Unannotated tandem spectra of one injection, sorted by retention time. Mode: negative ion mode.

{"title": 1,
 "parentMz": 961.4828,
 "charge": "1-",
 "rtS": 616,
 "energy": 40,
 "peakList": [[267.2328, 100], [435.2515, 51], [503.2385, 14], [78.9578, 12], [167.0103, 11], [893.4938, 10], [110.9839, 8], [218.2182, 5], [268.2363, 4], [436.2548, 3], [185.0207, 3], [625.2521, 2]]}

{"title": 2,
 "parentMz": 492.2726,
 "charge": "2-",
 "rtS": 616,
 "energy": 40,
 "peakList": [[295.2642, 100], [267.2328, 15], [78.9578, 11], [196.0374, 9], [227.2012, 6], [152.9949, 6], [256.2361, 5], [140.0107, 4], [424.2526, 4], [214.0482, 2], [296.2669, 2]]}

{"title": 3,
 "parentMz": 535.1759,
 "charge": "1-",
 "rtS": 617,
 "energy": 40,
 "peakList": [[535.1770, 100], [78.9578, 94], [193.9070, 35], [179.8917, 35], [196.8944, 28], [178.8834, 23], [194.9143, 20], [115.9193, 19], [110.9840, 19], [217.9843, 17], [116.9274, 16], [217.9438, 16], [99.9244, 16], [152.9949, 13], [491.1868, 13], [267.2330, 10], [180.8993, 9], [167.0105, 9]]}

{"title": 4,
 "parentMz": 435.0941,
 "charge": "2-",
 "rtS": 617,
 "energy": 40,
 "peakList": [[267.2332, 100], [167.0106, 10], [78.9578, 6], [110.9840, 6], [268.2369, 3], [185.0209, 2], [218.6442, 2]]}

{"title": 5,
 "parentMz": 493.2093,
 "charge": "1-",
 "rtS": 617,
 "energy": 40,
 "peakList": [[267.2330, 100], [296.2673, 67], [493.2111, 34], [295.2643, 28], [435.2522, 28], [78.9578, 27], [268.2359, 12], [167.0108, 10], [152.9948, 8], [227.2012, 8], [110.9842, 7], [196.0371, 6], [228.2043, 5], [140.0104, 4], [257.2392, 3], [425.2582, 3], [185.0213, 2], [214.0488, 2]]}

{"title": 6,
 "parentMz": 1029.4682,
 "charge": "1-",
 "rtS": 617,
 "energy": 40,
 "peakList": [[267.2329, 100], [435.2510, 48], [503.2393, 24], [78.9578, 12], [167.0106, 12], [110.9841, 7], [893.4942, 7], [268.2361, 6], [436.2558, 4], [185.0216, 3], [112.9845, 3], [725.4851, 2]]}

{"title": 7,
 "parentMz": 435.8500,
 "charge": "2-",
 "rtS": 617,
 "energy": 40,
 "peakList": [[267.2331, 100], [268.2364, 14], [167.0106, 11], [78.9578, 7], [110.9840, 7], [185.0212, 3]]}

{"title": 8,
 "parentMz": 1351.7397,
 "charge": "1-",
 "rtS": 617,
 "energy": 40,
 "peakList": [[267.2329, 100], [435.2511, 59], [893.4943, 34], [110.9842, 7], [167.0106, 7], [268.2373, 4], [894.5056, 3], [436.2543, 3]]}

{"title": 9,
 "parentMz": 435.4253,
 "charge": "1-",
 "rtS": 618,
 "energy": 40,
 "peakList": [[267.2332, 100], [167.0106, 11], [78.9578, 10], [110.9841, 8], [268.2361, 4], [185.0213, 3]]}

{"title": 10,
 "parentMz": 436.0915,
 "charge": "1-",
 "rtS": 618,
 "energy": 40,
 "peakList": [[267.2331, 100], [268.2363, 54], [167.0105, 12], [78.9578, 12], [110.9840, 9], [185.0211, 4]]}

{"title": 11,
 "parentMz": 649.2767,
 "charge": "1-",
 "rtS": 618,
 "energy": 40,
 "peakList": [[78.9578, 100], [152.9946, 66], [171.0057, 40], [649.2772, 32], [421.2365, 14], [267.2354, 9], [593.6995, 9], [224.7966, 8], [224.7749, 8], [589.9153, 8], [60.0240, 7], [501.5239, 7], [133.1169, 7]]}

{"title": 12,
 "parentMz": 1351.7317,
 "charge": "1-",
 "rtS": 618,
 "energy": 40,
 "peakList": [[267.2327, 100], [435.2510, 52], [893.4938, 31], [167.0100, 8], [110.9841, 6], [268.2368, 4], [436.2570, 3], [185.0214, 2]]}

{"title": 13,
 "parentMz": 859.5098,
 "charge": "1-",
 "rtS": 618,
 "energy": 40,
 "peakList": [[255.2324, 100], [267.2329, 87], [435.2527, 79], [423.2529, 43], [78.9578, 27], [167.0098, 15], [349.2412, 14], [388.7545, 13], [545.5726, 12], [110.9837, 12], [160.9328, 12], [230.2070, 12], [236.0927, 11]]}

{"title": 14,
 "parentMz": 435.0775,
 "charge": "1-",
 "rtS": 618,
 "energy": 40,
 "peakList": [[267.2330, 100], [78.9578, 11], [167.0105, 9], [110.9840, 8], [185.0217, 2]]}

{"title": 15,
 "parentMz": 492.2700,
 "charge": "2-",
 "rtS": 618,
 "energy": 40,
 "peakList": [[295.2639, 100], [267.2326, 20], [78.9577, 11], [196.0371, 8], [227.2014, 7], [152.9946, 6], [256.2357, 6], [424.2522, 5], [140.0105, 4], [218.1417, 4], [296.2674, 2], [214.0481, 2], [255.2322, 2]]}

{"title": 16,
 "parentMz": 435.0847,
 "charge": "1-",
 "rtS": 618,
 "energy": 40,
 "peakList": [[267.2329, 100], [78.9578, 10], [167.0104, 9], [110.9840, 9], [185.0213, 2], [268.2356, 2]]}

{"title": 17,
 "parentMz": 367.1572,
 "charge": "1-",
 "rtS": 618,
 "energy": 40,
 "peakList": [[367.1576, 100], [116.9273, 96], [99.9246, 51], [115.9194, 26], [100.9322, 6], [199.1698, 3], [355.1602, 2], [117.9270, 2]]}

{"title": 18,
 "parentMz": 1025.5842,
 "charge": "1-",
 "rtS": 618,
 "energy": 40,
 "peakList": [[152.9947, 100], [267.2327, 71], [78.9578, 65], [1025.5885, 36], [560.3004, 29], [96.9685, 5], [224.7879, 3], [268.2366, 3], [561.3037, 3], [218.0236, 3], [769.6830, 2]]}

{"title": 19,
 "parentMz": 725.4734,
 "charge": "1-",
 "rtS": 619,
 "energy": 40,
 "peakList": [[267.2327, 100], [435.2513, 74], [112.9844, 23], [78.9578, 13], [130.9427, 12], [167.0105, 12], [316.9481, 11], [115.9191, 10], [110.9839, 9], [248.9597, 8], [725.4758, 8], [384.9355, 3], [268.2364, 3], [100.9319, 3], [180.9718, 3], [436.2580, 2]]}

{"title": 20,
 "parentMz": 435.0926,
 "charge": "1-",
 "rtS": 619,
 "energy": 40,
 "peakList": [[267.2329, 100], [78.9578, 11], [167.0105, 10], [110.9839, 8], [185.0213, 2]]}

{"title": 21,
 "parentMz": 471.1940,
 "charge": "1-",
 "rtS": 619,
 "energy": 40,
 "peakList": [[267.2326, 100], [335.2204, 97], [112.9843, 74], [130.9432, 22], [115.9193, 19], [257.1624, 7], [198.9319, 6], [258.9383, 6], [84.0082, 6]]}

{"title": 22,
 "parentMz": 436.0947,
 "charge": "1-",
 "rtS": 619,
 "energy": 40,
 "peakList": [[267.2332, 100], [268.2363, 46], [167.0104, 12], [78.9578, 10], [110.9840, 10], [185.0210, 3]]}

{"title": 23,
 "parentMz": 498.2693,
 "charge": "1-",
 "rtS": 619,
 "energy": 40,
 "peakList": [[218.1779, 100], [253.2184, 68], [152.9953, 39], [78.9581, 32], [267.2343, 27], [218.1437, 27], [218.2080, 26], [498.2759, 25], [218.2618, 14], [218.2355, 14], [115.1308, 13], [57.0402, 12]]}

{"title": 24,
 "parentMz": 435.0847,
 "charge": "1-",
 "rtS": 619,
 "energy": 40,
 "peakList": [[267.2330, 100], [167.0105, 10], [78.9578, 8], [110.9840, 7], [185.0213, 2]]}

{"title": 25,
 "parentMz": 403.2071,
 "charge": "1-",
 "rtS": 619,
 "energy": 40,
 "peakList": [[267.2327, 100], [335.2206, 22], [112.9844, 18], [152.9947, 14], [130.9430, 5], [221.7610, 5], [115.9195, 5], [78.9578, 4], [268.2347, 3], [100.9324, 2]]}

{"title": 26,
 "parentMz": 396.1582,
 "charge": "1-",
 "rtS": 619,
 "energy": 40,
 "peakList": [[228.2045, 100], [227.2009, 32], [99.9246, 21], [116.9273, 13], [370.1824, 11], [115.9194, 10], [267.2329, 9], [78.9578, 8], [218.9971, 6], [396.1620, 6], [110.9843, 6], [167.0099, 4], [229.2077, 2]]}

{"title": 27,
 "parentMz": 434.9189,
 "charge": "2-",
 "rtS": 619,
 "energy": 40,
 "peakList": [[267.2330, 100], [167.0104, 9], [78.9578, 5], [110.9840, 5]]}

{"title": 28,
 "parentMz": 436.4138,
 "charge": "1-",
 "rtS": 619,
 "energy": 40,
 "peakList": [[268.2364, 100], [267.2328, 26], [78.9578, 12], [167.0104, 10], [110.9840, 9], [269.2389, 4], [185.0215, 2], [168.0139, 2]]}

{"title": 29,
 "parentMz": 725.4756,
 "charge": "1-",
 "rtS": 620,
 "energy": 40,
 "peakList": [[267.2327, 100], [435.2515, 63], [112.9843, 27], [78.9577, 13], [167.0106, 11], [115.9192, 10], [110.9843, 10], [316.9472, 10], [248.9588, 9], [130.9430, 8], [725.4711, 8], [384.9361, 3], [268.2362, 3], [198.9323, 3], [185.0208, 3], [537.7755, 2]]}

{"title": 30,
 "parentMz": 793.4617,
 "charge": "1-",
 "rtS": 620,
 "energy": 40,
 "peakList": [[267.2327, 100], [435.2505, 49], [112.9844, 34], [503.2402, 12], [248.9600, 12], [316.9469, 11], [167.0101, 11], [384.9341, 10], [130.9429, 10], [78.9575, 10], [220.8360, 9], [110.9840, 9], [115.9192, 9], [335.2202, 8], [725.4794, 6], [220.8582, 6], [100.9322, 4], [468.9604, 4]]}

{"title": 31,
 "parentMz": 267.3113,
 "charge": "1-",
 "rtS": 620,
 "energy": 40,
 "peakList": [[267.2334, 100], [267.3039, 1], [267.1417, 1], [267.1803, 1]]}

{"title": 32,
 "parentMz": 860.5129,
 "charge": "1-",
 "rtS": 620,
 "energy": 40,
 "peakList": [[267.2330, 100], [112.9841, 68], [435.2529, 60], [424.2496, 43], [227.2012, 41], [384.9368, 34], [316.9483, 24], [78.9578, 24], [268.2364, 17], [110.9844, 16], [150.9216, 16], [544.8921, 15], [530.6964, 15]]}

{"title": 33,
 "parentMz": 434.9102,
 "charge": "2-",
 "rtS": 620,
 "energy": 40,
 "peakList": [[267.2330, 100], [167.0104, 10], [110.9839, 7], [78.9577, 7], [185.0207, 2]]}

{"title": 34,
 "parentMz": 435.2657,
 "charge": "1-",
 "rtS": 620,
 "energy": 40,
 "peakList": [[267.2330, 100], [78.9578, 10], [167.0105, 10], [110.9840, 7], [268.2360, 4], [185.0213, 3]]}

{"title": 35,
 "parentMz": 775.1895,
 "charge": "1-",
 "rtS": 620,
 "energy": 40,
 "peakList": [[267.2325, 100], [112.9844, 46], [503.2372, 46], [435.2491, 28], [167.0106, 21], [78.9577, 14], [110.9839, 8], [180.9718, 8], [248.9602, 7], [224.7653, 5], [571.2267, 5], [335.2220, 4], [553.1391, 4], [208.8411, 4], [96.0637, 3]]}

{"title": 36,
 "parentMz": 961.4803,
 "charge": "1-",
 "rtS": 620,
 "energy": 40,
 "peakList": [[267.2328, 100], [435.2513, 48], [503.2392, 14], [167.0103, 12], [78.9578, 12], [893.4932, 8], [110.9839, 8], [268.2363, 5], [436.2552, 3], [185.0211, 3]]}

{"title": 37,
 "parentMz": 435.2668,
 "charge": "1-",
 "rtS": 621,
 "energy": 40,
 "peakList": [[267.2331, 100], [78.9578, 10], [167.0105, 9], [110.9840, 7], [268.2362, 4], [185.0212, 2]]}

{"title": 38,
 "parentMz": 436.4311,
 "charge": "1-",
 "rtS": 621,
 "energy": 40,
 "peakList": [[268.2364, 100], [267.2329, 27], [78.9577, 12], [167.0103, 10], [110.9839, 8], [269.2393, 3], [168.0139, 2], [185.0212, 2]]}

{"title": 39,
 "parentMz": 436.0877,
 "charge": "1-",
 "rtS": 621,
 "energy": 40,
 "peakList": [[267.2331, 100], [268.2363, 54], [167.0105, 13], [110.9840, 11], [78.9578, 11], [185.0209, 3]]}

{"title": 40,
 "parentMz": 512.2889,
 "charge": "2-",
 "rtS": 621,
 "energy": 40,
 "peakList": [[267.2328, 100], [152.9946, 28], [512.2893, 23], [757.3528, 12], [218.1011, 10], [78.9578, 10], [268.2354, 7], [218.0646, 6], [603.3427, 5], [282.2519, 4], [387.1747, 3], [724.0998, 3], [862.3800, 3], [303.4494, 3], [822.8531, 3], [101.0091, 3], [224.7678, 3], [655.7002, 3]]}

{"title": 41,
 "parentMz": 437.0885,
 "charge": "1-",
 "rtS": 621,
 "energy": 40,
 "peakList": [[268.2365, 100], [267.2328, 39], [269.2390, 32], [78.9578, 15], [110.9839, 11], [167.0104, 11], [185.0214, 3], [168.0141, 3]]}

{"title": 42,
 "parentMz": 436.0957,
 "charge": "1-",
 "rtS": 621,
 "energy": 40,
 "peakList": [[267.2328, 100], [268.2362, 75], [78.9578, 17], [167.0104, 15], [110.9839, 13], [185.0208, 3]]}

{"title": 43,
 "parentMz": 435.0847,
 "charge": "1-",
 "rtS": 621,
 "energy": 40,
 "peakList": [[267.2330, 100], [78.9578, 10], [167.0104, 10], [110.9840, 7], [185.0213, 2], [268.2351, 2]]}

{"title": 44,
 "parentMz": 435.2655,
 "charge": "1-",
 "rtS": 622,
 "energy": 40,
 "peakList": [[267.2330, 100], [78.9577, 9], [167.0105, 9], [110.9840, 7], [268.2366, 3], [218.2298, 2], [185.0207, 2]]}

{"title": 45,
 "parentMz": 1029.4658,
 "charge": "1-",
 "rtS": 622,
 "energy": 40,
 "peakList": [[267.2327, 100], [435.2510, 45], [503.2392, 22], [78.9577, 14], [167.0101, 11], [893.5004, 9], [110.9840, 8], [268.2362, 4], [112.9842, 4], [436.2538, 4], [457.2320, 3], [152.9950, 2], [625.2521, 2], [185.0212, 2], [725.4738, 2]]}

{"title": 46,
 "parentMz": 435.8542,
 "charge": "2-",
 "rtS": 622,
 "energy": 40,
 "peakList": [[267.2330, 100], [268.2363, 15], [167.0105, 11], [110.9840, 7], [78.9577, 7], [218.5080, 2], [185.0210, 2]]}

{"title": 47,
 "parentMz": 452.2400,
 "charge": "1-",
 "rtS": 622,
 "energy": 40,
 "peakList": [[112.9843, 100], [255.2327, 68], [248.9600, 36], [227.2011, 20], [180.9724, 20], [78.9577, 15], [152.9948, 7], [316.9480, 5], [196.0366, 3], [385.1902, 3], [255.2635, 3], [103.8493, 2]]}

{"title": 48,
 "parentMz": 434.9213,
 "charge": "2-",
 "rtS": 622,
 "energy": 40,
 "peakList": [[267.2330, 100], [167.0105, 9], [78.9578, 7], [110.9840, 7], [185.0211, 2]]}

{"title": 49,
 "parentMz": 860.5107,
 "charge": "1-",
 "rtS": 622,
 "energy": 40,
 "peakList": [[112.9846, 100], [267.2331, 70], [227.2015, 38], [78.9579, 23], [255.2310, 22], [316.9520, 22], [224.7772, 21], [115.9200, 20], [248.9591, 20], [353.1339, 20], [424.2517, 20], [61.9870, 19], [435.2515, 18], [159.1287, 18], [361.1843, 17]]}

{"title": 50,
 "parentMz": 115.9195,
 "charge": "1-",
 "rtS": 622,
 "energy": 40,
 "peakList": [[115.9197, 100], [99.9246, 28], [100.9248, 1]]}

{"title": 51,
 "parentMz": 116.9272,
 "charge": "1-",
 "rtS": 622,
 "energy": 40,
 "peakList": [[116.9277, 100], [99.9245, 18], [100.9247, 4]]}

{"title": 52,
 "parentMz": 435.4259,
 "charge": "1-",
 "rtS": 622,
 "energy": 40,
 "peakList": [[267.2330, 100], [167.0104, 10], [78.9578, 10], [110.9839, 8], [268.2359, 3], [185.0212, 2], [218.2482, 2]]}

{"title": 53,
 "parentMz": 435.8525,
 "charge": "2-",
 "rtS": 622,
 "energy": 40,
 "peakList": [[267.2330, 100], [268.2361, 11], [167.0106, 11], [78.9578, 8], [110.9840, 8], [185.0214, 2]]}

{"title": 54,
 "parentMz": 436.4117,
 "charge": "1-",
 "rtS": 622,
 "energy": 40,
 "peakList": [[268.2365, 100], [267.2328, 26], [78.9578, 12], [167.0104, 9], [110.9840, 8], [269.2390, 3], [168.0138, 2], [185.0206, 2]]}

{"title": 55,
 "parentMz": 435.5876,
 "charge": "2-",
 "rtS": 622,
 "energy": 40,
 "peakList": [[267.2329, 100], [167.0105, 10], [78.9578, 7], [268.2360, 7], [110.9839, 7], [185.0212, 2]]}

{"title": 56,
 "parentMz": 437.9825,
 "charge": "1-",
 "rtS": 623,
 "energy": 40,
 "peakList": [[269.2392, 100], [268.2362, 53], [267.2326, 50], [78.9578, 18], [270.2423, 10], [110.9840, 10], [167.0106, 10], [169.0148, 6], [168.0135, 4], [80.9622, 3], [112.9884, 3], [185.0215, 2]]}

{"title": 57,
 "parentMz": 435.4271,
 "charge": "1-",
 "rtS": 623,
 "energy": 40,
 "peakList": [[267.2329, 100], [78.9578, 11], [167.0104, 10], [110.9839, 8], [268.2361, 6], [185.0209, 2]]}

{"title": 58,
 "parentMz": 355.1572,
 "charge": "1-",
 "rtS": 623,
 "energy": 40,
 "peakList": [[355.1577, 100], [116.9273, 88], [99.9245, 50], [115.9194, 23], [100.9321, 5], [117.9271, 3], [343.1572, 3], [311.1658, 2]]}

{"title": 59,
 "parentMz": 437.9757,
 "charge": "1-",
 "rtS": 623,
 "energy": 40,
 "peakList": [[269.2393, 100], [267.2330, 53], [268.2364, 51], [78.9578, 17], [110.9840, 11], [167.0105, 10], [270.2420, 9], [169.0148, 5], [168.0138, 4], [112.9883, 3], [80.9621, 3], [185.0214, 2]]}

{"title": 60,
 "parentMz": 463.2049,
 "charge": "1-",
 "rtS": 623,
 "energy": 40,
 "peakList": [[267.2328, 100], [227.2011, 27], [295.2639, 14], [395.2186, 11], [78.9577, 10], [219.0609, 8], [110.9841, 6], [167.0101, 3], [196.0370, 3], [140.0105, 2]]}

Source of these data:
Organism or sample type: Edwardsiella tarda
Mass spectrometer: Agilent 6470A
Preparation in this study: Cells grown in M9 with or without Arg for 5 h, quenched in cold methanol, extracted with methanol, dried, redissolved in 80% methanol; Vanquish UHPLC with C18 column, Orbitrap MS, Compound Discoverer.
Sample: strain: ATCC 15947; material: Bacterial cells; treatment: control (no arginine); time: 5 h; medium: M9 minimal medium
Project: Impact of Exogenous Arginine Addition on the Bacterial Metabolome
